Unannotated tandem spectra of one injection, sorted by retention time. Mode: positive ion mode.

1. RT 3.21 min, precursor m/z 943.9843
233.073 74
261.019 58
306.829 16
356.954 15
363.071 64
365.127 51
368.967 47
421.488 47
424.466 72
435.050 66
484.918 47
487.382 46
490.360 28
497.115 39
524.072 50
529.115 43
663.362 51
713.100 50
732.494 15
753.173 26
776.574 100
793.499 35
876.178 41
885.940 57
926.315 36

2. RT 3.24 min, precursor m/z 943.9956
281.023 5
304.987 4
338.983 7
368.398 7
396.121 5
400.047 3
424.460 5
441.929 6
448.121 3
513.100 6
518.868 3
524.879 5
545.919 3
601.375 2
605.100 6
607.039 5
630.052 2
658.233 4
658.953 6
708.595 2
739.211 4
744.945 7
774.203 5
790.013 3
824.997 3
849.027 2
941.949 8
943.988 100

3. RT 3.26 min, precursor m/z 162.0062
93.071 27
105.035 100
107.075 61
125.099 34
139.970 27

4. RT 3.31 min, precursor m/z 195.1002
95.088 80
105.030 59
172.985 35
190.953 48
193.079 100

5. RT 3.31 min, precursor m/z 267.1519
145.022 33
163.152 100
179.175 65
180.003 30
196.971 72
215.025 58
227.037 35
230.064 57
231.038 65
240.003 77
243.027 48
244.033 70
244.996 44
261.095 51
262.102 36
264.022 57
265.141 45
265.249 19

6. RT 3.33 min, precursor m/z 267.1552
111.094 3
123.120 13
191.007 11
202.035 11
205.163 13
211.061 11
245.028 5
249.210 18
251.184 14
267.154 100

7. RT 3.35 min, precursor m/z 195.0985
91.052 13
96.083 15
105.034 11
107.087 11
113.940 11
172.980 11
195.099 100

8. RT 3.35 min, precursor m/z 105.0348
105.036 100
105.072 12
105.233 5

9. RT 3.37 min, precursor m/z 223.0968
74.915 6
95.049 8
105.037 17
188.123 16
198.956 8
205.090 6
207.140 6
210.092 7
217.085 9
223.094 100

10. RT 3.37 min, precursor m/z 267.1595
109.103 100
128.955 15
151.145 50
179.062 56
197.029 37
209.077 41
235.014 34
245.038 25
245.062 64
246.095 55
249.107 41
249.227 39
265.136 45

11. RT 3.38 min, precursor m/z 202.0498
87.005 13
101.003 7
101.055 54
111.042 59
129.053 100
130.060 17
130.881 4
132.998 17
147.037 40
147.066 33
148.068 20
149.072 20
157.100 22
167.099 17
183.047 12
183.105 49
183.131 17
196.004 7
199.047 10
202.051 27

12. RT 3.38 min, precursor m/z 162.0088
88.950 40
95.084 27
101.091 14
105.032 100
107.074 76
139.972 40

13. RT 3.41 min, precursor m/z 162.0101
89.055 26
97.993 28
101.099 26
105.007 29
105.036 100
107.074 90

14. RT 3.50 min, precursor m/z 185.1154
93.073 8
95.005 6
143.989 7
163.115 11
167.110 17
181.130 22
185.115 100

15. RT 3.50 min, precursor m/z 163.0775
89.065 100
105.032 69
107.073 78

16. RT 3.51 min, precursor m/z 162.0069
89.058 44
101.092 33
105.024 100
107.069 34
121.065 36
125.093 30
134.015 38
140.988 35

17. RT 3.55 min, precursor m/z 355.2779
187.063 37
218.917 16
233.079 15
285.060 17
311.058 19
311.187 15
313.197 15
313.983 22
315.161 15
317.188 16
331.056 24
332.310 14
349.141 8
353.107 17
353.221 5
355.274 100

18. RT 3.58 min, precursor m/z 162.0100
89.063 48
105.027 100
107.074 59
109.106 44

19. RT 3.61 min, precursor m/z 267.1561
81.072 7
111.123 10
208.087 11
219.854 4
221.008 11
227.071 9
249.148 14
263.085 13
267.155 100

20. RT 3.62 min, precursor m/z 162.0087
105.033 100
109.052 16

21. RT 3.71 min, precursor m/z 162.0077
105.017 44
105.037 100
139.982 18
143.834 8

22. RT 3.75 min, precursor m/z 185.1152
114.967 17
121.066 9
145.108 15
155.059 7
163.114 55
170.115 17
179.984 7
181.068 9
181.112 11
185.114 100

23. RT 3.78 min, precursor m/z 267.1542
146.969 14
174.998 20
179.013 14
181.046 9
205.205 14
233.073 15
265.158 4
267.154 100

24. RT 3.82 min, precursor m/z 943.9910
95.010 8
196.092 8
239.104 7
282.963 5
299.176 5
339.220 5
365.129 6
366.110 5
379.077 5
387.066 6
399.213 6
432.881 4
440.958 6
441.070 7
480.495 6
483.192 6
545.912 7
548.995 4
573.151 5
624.997 4
660.337 8
667.186 7
732.102 6
751.420 6
793.000 5
908.378 4
940.963 8
943.999 100

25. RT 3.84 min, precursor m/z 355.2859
100.081 17
153.039 9
181.008 17
230.995 16
233.077 19
240.070 15
249.083 13
261.159 11
317.014 6
323.228 6
353.046 13
353.254 5
355.283 100

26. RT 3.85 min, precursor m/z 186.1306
123.076 9
125.051 13
127.100 21
142.049 11
152.076 14
163.116 100
164.092 15
181.032 8
181.125 53
181.952 8
182.128 16
186.127 97

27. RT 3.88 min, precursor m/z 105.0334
105.032 100

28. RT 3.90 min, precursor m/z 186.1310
105.035 14
113.027 10
127.061 9
145.109 12
157.086 12
163.029 16
163.119 100
164.122 12
167.107 9
181.127 14
182.131 10
186.131 44

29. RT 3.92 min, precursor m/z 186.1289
111.900 12
119.109 12
121.070 13
127.091 10
163.082 22
163.118 73
163.918 6
164.089 10
167.061 13
170.115 13
181.115 31
186.130 100

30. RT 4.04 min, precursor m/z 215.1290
101.061 18
111.040 27
111.985 3
129.049 23
141.079 10
147.062 28
168.017 10
173.074 9
179.109 9
197.115 20
215.133 100

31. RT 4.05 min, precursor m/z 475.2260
163.068 8
227.094 19
260.074 10
261.009 9
261.065 10
261.111 100
262.101 32
262.126 9
264.711 6
265.010 11
265.133 8
267.163 12
275.995 14
281.074 16
281.133 16
322.214 8
337.100 16
341.049 7
341.239 14
343.084 6
355.199 14
437.192 13
440.166 10
449.167 4
455.068 9
473.105 6
473.371 9

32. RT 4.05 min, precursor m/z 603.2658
197.004 6
211.954 7
233.068 11
258.892 4
261.090 9
261.116 28
262.085 5
262.128 4
264.179 6
288.911 8
291.118 13
323.108 6
337.099 19
337.185 4
337.221 5
339.039 4
364.973 4
365.038 10
365.134 100
366.134 14
390.956 11
391.005 5
409.006 4
469.045 4
560.657 5
564.098 6
601.460 6

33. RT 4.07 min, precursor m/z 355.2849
157.095 13
169.083 17
199.964 6
215.023 14
267.052 12
307.059 16
315.018 11
355.284 100

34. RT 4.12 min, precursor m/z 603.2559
155.087 6
245.932 4
261.048 6
261.110 22
262.111 13
265.109 4
277.095 4
281.007 6
289.122 5
291.130 5
322.228 5
337.124 7
339.230 10
364.985 5
365.080 12
365.131 100
366.120 16
366.147 31
367.126 7
367.157 4
367.213 6
387.028 4
395.093 5
410.049 4
420.016 5
549.158 4
587.349 4
601.284 5

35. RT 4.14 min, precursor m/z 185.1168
105.039 11
160.972 9
162.961 8
163.112 10
167.069 15
167.146 8
181.140 10
185.115 100

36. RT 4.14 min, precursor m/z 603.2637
123.078 13
193.116 10
255.058 8
258.718 6
259.798 9
261.073 8
261.113 56
285.047 9
287.059 6
295.097 8
337.076 11
337.112 22
337.211 13
339.149 9
365.081 19
365.137 100
366.138 15
367.146 8
375.219 7
383.021 8
389.052 7
391.075 9
407.066 6
408.060 20
409.071 6
517.895 6
526.151 7
586.049 10

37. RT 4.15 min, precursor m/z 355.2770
155.112 11
186.946 4
191.107 6
234.092 11
241.002 8
243.278 9
262.848 9
312.950 11
313.263 12
316.983 7
317.174 10
326.176 8
327.124 8
333.071 11
335.164 7
352.371 12
353.037 11
353.099 13
353.146 7
353.234 100

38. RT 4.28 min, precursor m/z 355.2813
105.039 11
156.935 7
163.071 11
183.094 12
195.100 4
203.014 9
222.011 7
222.048 11
230.089 8
239.100 15
269.094 11
287.121 7
318.212 10
331.056 15
337.155 6
353.089 10
353.239 13
355.284 100

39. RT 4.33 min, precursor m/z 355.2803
124.086 13
147.905 6
163.057 15
178.985 15
185.119 27
195.092 17
353.032 16
355.277 100

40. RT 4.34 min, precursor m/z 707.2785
209.117 5
283.000 4
336.971 7
337.101 13
339.222 5
365.005 3
365.074 9
365.139 100
365.266 6
366.101 7
366.132 10
366.148 11
367.135 7
387.013 5
391.256 3
395.078 4
407.063 4
408.060 8
421.157 6
422.238 4
429.253 4
434.810 6
455.035 3
458.294 4
495.313 3
496.012 5
531.981 4
563.035 4

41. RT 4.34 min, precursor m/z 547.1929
233.076 17
234.063 3
337.105 100
338.075 4
338.112 20

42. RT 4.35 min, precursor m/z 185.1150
167.107 58
168.142 100

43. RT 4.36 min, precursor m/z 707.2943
95.057 4
107.962 4
129.052 4
251.295 3
331.210 4
337.031 3
337.105 17
365.030 3
365.079 15
365.139 100
366.112 8
366.144 20
367.139 5
395.003 4
395.202 4
454.263 4
461.154 4

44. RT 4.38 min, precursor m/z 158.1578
102.095 100
124.085 88
151.971 50

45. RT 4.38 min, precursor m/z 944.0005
217.079 68
243.765 39
253.051 55
298.007 68
309.208 88
311.274 76
314.987 73
330.113 85
331.228 65
337.100 62
417.149 53
419.247 62
440.138 91
482.845 64
520.867 33
522.967 50
540.246 39
545.923 53
568.055 100
647.134 53
674.887 42
677.995 59
685.415 79
790.007 35
800.069 68
812.248 56
902.916 55
928.352 45

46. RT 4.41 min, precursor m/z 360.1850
162.997 6
163.019 9
163.076 100
164.083 27
165.076 8
209.114 5
229.064 4
247.122 8
276.159 3
300.039 6
325.154 8
343.097 4
353.201 10
357.216 8

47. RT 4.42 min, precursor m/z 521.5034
95.014 53
164.064 31
175.038 25
182.967 19
201.086 23
229.853 28
233.061 30
237.050 18
245.071 20
257.105 19
261.111 18
263.902 21
282.116 23
283.143 24
299.927 17
311.258 23
321.949 18
337.068 19
337.108 100
338.094 43
365.137 31
373.076 19
377.983 20
411.107 30
434.014 25
452.960 25
483.320 21
519.217 18

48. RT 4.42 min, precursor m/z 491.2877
101.066 26
129.065 29
146.077 21
147.072 32
165.083 37
183.108 21
201.109 100
253.133 18
271.077 24
279.340 17
280.116 28
327.228 29
329.158 40
330.132 23
335.152 17
348.171 25
349.148 33
355.979 22
357.226 20
373.180 22
374.169 27
391.020 23
401.208 60
401.241 26
423.058 16
469.001 24
473.248 19
489.219 25

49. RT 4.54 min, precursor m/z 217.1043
104.999 15
105.034 100
160.973 10
160.996 8
161.093 15
179.004 8
184.096 9
199.194 5
207.058 13
215.022 45

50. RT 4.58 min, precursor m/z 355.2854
163.045 9
163.064 5
185.110 12
303.175 8
308.037 3
326.150 9
327.127 3
333.011 4
339.247 8
345.182 7
353.105 14
353.156 8
353.188 8
353.248 13
355.283 100

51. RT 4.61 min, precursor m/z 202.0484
111.104 4
142.098 16
178.110 14
181.007 17
202.046 100

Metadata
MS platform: maXis
Method: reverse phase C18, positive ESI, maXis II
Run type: blank
Dataset: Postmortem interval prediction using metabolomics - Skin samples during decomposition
